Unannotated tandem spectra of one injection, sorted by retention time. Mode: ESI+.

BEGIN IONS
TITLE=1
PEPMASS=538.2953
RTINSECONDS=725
112.083 5
158.962 6
179.067 6
200.949 30
216.918 22
226.947 10
299.300 6
336.916 7
402.817 8
472.254 6
497.260 7
536.303 14
536.603 39
538.289 100
END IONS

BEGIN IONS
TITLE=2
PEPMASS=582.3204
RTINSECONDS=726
158.959 5
216.927 8
226.947 17
243.938 12
246.134 6
252.870 5
318.922 5
579.353 5
580.315 11
580.380 6
580.635 7
582.314 100
END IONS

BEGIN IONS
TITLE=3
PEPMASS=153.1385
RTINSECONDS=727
86.086 4
96.079 22
97.074 4
98.082 10
108.076 6
111.089 23
112.096 6
119.069 4
121.085 4
124.094 7
125.105 12
135.086 4
137.103 6
153.136 100
END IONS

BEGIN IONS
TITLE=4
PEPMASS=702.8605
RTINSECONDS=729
90.975 6
158.960 12
184.069 16
185.075 2
200.949 2
226.946 100
227.946 3
228.948 2
294.930 10
362.918 31
363.921 2
430.901 15
498.887 2
660.323 1
END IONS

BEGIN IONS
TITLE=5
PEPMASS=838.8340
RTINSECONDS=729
90.976 4
158.961 7
184.068 2
226.946 100
294.930 20
362.916 67
363.917 5
430.902 78
431.905 6
498.886 17
499.889 3
566.870 12
634.859 5
702.841 6
END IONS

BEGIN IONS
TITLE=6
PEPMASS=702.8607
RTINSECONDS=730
90.976 6
146.982 4
158.963 17
184.071 82
185.071 5
210.110 3
226.948 100
227.952 6
291.902 3
294.935 11
362.923 22
363.924 4
430.912 8
640.448 6
END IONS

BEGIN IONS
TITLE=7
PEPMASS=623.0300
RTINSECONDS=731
331.951 6
393.970 11
413.971 4
415.972 7
455.989 12
457.978 4
475.991 15
477.990 18
540.007 70
541.012 8
558.016 17
623.033 100
END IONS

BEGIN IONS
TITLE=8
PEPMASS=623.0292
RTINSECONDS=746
291.943 3
331.953 5
351.961 4
393.970 10
413.978 8
415.972 8
455.988 13
475.995 14
477.990 27
540.006 70
541.010 7
558.015 21
559.021 3
623.031 100
END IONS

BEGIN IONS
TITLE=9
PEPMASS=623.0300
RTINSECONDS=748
331.956 7
351.961 6
373.964 4
393.972 13
413.977 9
415.974 10
455.990 11
457.984 4
475.995 17
477.988 26
540.006 77
541.008 9
558.017 28
623.033 100
END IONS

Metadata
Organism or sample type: Homo sapiens
Acquired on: maXis
This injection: clinical group: inflammatory bowel disease; material: blood serum
Study: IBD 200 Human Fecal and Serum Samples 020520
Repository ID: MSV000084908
